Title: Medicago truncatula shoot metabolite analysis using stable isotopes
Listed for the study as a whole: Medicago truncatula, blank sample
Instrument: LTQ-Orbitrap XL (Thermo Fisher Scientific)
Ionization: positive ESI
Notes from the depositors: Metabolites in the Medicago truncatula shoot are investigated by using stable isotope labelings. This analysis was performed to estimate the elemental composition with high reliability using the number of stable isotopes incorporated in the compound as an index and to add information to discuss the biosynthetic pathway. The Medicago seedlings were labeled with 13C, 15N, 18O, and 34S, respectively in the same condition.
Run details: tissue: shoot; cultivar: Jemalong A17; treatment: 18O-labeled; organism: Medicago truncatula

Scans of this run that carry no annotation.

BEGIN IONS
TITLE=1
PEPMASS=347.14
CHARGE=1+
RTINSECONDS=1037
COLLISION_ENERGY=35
347.16 10
329.25 100
END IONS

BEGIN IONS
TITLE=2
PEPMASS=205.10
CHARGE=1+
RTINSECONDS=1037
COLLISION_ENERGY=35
189.06 100
END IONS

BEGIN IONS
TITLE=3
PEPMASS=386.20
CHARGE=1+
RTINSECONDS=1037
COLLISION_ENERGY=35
368.76 25
354.10 6
332.88 5
294.99 100
277.01 11
258.97 37
240.95 4
237.06 41
236.36 8
217.09 5
163.01 16
145.05 6
END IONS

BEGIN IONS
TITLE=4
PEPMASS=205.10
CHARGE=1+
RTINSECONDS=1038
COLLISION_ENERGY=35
189.08 9
188.05 100
END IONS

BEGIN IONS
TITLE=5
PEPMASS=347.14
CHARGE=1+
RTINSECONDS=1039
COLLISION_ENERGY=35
347.17 11
329.18 100
END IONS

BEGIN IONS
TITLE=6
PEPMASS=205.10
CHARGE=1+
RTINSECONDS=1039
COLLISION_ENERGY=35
189.10 100
188.25 5
END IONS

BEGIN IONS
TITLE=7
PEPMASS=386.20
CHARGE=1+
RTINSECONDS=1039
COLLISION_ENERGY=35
368.81 23
368.19 4
332.71 6
294.96 100
277.08 8
258.95 38
236.87 52
216.92 5
162.94 15
145.09 6
END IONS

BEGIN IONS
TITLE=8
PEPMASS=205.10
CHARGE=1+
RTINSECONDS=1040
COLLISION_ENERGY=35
189.11 9
188.11 100
END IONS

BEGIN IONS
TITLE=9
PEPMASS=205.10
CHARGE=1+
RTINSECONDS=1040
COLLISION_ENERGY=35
189.05 100
END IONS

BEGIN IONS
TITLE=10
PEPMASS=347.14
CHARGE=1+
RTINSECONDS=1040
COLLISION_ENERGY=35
347.16 10
329.16 100
END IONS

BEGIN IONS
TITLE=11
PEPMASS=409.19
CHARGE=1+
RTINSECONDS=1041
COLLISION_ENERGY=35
205.07 100
188.06 31
END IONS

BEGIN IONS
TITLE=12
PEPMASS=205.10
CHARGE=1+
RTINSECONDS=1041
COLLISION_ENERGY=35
189.18 8
188.07 100
END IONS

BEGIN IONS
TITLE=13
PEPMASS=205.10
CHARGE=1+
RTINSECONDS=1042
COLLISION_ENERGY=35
189.07 100
188.24 5
END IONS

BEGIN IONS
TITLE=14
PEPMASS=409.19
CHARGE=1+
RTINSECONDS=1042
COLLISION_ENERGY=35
205.11 100
188.15 27
END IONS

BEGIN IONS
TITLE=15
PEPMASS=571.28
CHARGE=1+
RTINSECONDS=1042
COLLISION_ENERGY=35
205.10 100
188.17 45
END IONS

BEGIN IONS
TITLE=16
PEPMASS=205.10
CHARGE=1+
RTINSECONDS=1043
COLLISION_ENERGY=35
189.04 9
188.02 100
END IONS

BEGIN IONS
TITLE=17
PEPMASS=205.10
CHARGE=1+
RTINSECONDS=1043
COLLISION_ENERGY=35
189.03 100
END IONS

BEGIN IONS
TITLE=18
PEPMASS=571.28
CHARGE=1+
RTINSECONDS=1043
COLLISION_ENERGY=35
205.11 100
188.07 48
END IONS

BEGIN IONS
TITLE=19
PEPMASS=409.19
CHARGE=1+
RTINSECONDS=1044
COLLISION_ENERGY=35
205.06 100
188.06 30
END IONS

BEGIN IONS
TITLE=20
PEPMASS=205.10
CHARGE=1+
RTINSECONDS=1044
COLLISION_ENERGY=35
189.18 9
188.06 100
END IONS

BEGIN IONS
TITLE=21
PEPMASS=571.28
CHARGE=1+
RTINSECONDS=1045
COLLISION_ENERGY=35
205.05 100
188.09 48
END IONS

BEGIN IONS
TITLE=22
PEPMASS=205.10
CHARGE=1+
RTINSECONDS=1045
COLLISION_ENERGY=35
189.04 100
END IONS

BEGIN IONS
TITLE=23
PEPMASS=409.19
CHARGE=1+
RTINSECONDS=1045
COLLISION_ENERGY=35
205.13 100
188.21 30
END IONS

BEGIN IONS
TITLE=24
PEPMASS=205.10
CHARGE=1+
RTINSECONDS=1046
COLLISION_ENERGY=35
189.08 10
188.04 100
END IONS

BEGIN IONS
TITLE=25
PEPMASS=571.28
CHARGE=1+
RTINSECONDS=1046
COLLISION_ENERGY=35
205.11 100
188.07 49
END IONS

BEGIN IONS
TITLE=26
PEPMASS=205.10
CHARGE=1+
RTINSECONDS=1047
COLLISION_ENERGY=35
189.09 100
188.22 5
END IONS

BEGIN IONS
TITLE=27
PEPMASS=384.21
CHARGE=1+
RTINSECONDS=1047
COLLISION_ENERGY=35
366.81 42
365.62 5
348.96 59
329.05 19
222.08 11
204.93 100
187.08 51
185.04 69
169.18 7
167.05 50
139.19 4
123.23 4
121.11 15
END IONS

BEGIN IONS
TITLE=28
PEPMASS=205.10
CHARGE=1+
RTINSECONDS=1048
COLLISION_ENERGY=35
189.07 9
188.03 100
END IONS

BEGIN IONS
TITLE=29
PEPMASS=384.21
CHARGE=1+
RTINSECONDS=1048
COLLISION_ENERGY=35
366.84 44
366.11 9
365.32 4
349.01 48
348.24 7
329.06 19
222.06 10
204.89 100
187.05 46
185.01 60
169.15 7
167.13 46
139.17 5
123.06 5
121.12 17
END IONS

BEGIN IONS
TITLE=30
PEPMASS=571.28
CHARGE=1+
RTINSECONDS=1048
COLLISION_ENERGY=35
527.32 5
205.17 100
188.07 48
END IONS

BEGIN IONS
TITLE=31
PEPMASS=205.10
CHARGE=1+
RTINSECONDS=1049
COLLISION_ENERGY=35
189.06 100
END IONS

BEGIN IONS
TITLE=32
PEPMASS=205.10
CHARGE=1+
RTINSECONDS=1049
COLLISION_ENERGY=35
189.05 9
188.08 100
END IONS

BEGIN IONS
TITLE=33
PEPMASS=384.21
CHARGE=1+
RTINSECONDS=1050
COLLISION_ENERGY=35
366.87 63
366.08 16
365.42 10
364.29 11
363.26 20
352.07 10
349.22 56
348.57 25
329.08 19
319.30 7
222.04 14
205.14 100
204.54 22
187.12 62
185.00 83
169.18 8
167.19 56
121.09 15
END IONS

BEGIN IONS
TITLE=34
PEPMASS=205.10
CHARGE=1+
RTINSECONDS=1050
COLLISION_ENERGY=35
189.07 100
188.25 6
END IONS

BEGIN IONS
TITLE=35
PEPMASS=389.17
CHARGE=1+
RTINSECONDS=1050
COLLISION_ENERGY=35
371.26 8
357.16 4
345.23 12
227.13 100
185.18 7
END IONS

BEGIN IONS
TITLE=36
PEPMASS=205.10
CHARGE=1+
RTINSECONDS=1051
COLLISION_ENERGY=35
189.12 7
188.07 100
END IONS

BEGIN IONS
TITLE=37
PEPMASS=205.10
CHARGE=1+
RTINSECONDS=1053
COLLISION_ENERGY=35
188.10 100
END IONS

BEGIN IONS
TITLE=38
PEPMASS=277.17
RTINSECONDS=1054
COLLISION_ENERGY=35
260.18 100
218.22 5
217.16 21
147.09 6
115.16 7
114.03 17
END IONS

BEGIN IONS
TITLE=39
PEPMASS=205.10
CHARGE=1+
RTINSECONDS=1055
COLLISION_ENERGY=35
188.08 100
END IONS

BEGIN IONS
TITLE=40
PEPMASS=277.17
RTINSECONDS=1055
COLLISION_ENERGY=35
260.19 100
235.16 4
218.20 5
217.16 20
147.06 5
115.05 8
114.02 20
END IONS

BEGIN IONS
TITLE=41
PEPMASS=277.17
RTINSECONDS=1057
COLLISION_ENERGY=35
260.15 100
235.19 5
218.19 6
217.19 21
147.10 5
115.17 7
114.05 18
END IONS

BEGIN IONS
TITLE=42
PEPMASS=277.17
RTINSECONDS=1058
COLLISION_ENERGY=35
260.17 100
235.27 5
218.15 7
217.15 22
147.03 5
115.08 7
114.07 20
END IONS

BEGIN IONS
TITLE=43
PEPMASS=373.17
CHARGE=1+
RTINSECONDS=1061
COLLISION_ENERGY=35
355.27 5
353.16 100
341.03 17
182.05 20
END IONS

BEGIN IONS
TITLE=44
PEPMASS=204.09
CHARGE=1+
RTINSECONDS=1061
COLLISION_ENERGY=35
188.02 100
187.07 9
END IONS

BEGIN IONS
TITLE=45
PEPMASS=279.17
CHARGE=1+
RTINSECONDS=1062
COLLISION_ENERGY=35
263.29 15
262.16 100
237.15 6
220.18 10
219.19 25
149.11 8
115.13 8
114.10 22
END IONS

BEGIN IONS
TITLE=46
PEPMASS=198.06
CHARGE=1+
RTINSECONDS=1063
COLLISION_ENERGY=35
180.06 100
END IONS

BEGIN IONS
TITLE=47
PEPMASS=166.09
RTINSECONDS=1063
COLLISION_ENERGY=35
149.04 5
124.06 4
120.08 100
END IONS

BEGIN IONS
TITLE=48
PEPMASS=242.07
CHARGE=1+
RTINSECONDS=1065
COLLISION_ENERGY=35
224.09 100
END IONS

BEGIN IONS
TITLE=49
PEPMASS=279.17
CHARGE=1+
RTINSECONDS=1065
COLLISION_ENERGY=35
262.18 100
237.23 4
220.16 6
219.17 21
149.08 6
115.15 7
114.06 18
END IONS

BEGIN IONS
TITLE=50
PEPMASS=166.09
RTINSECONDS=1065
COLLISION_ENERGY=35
149.11 6
120.05 100
END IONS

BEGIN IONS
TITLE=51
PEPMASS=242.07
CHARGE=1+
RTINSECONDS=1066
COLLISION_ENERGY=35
225.05 10
224.06 100
196.18 4
END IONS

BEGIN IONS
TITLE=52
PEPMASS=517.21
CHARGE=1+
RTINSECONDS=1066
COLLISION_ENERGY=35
500.31 100
499.31 45
498.44 8
485.25 24
484.41 5
482.22 6
385.25 38
384.21 4
356.14 9
306.17 22
288.95 23
274.17 11
272.09 11
212.26 7
174.10 10
END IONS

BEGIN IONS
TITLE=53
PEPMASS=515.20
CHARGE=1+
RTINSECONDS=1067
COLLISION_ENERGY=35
498.24 100
497.31 37
483.17 26
480.28 8
383.18 37
356.13 4
354.14 6
306.01 9
304.22 17
289.04 11
287.19 13
272.10 12
270.17 7
212.16 6
210.27 5
174.08 4
172.08 6
END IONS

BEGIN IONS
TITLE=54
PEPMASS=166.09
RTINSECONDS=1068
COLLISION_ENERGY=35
148.97 5
120.09 100
END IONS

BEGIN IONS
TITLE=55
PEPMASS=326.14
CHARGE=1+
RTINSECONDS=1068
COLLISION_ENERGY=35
292.01 7
290.98 100
273.08 11
249.07 11
231.08 27
END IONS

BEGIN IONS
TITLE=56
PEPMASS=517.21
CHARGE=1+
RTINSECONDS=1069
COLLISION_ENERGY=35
500.17 100
499.41 54
498.51 14
485.27 29
482.07 11
385.20 31
384.45 7
356.19 11
306.27 22
305.56 6
289.10 21
288.40 4
274.22 15
272.14 13
212.28 9
174.21 9
END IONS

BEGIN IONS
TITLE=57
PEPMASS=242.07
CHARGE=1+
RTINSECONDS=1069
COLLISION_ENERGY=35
224.08 100
END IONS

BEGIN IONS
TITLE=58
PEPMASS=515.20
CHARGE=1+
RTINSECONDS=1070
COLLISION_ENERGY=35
498.19 100
497.09 37
495.23 5
483.25 27
480.15 7
383.17 40
356.29 4
355.28 4
354.17 7
306.19 8
304.07 13
289.28 8
287.16 11
274.14 5
272.25 8
270.05 7
212.28 6
172.09 6
END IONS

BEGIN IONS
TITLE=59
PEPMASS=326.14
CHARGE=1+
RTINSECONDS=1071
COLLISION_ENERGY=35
291.98 5
290.91 100
273.03 11
248.98 12
230.97 27
END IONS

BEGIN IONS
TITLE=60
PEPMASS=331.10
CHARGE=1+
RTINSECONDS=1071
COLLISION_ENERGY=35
313.21 8
287.29 100
271.11 6
245.19 7
END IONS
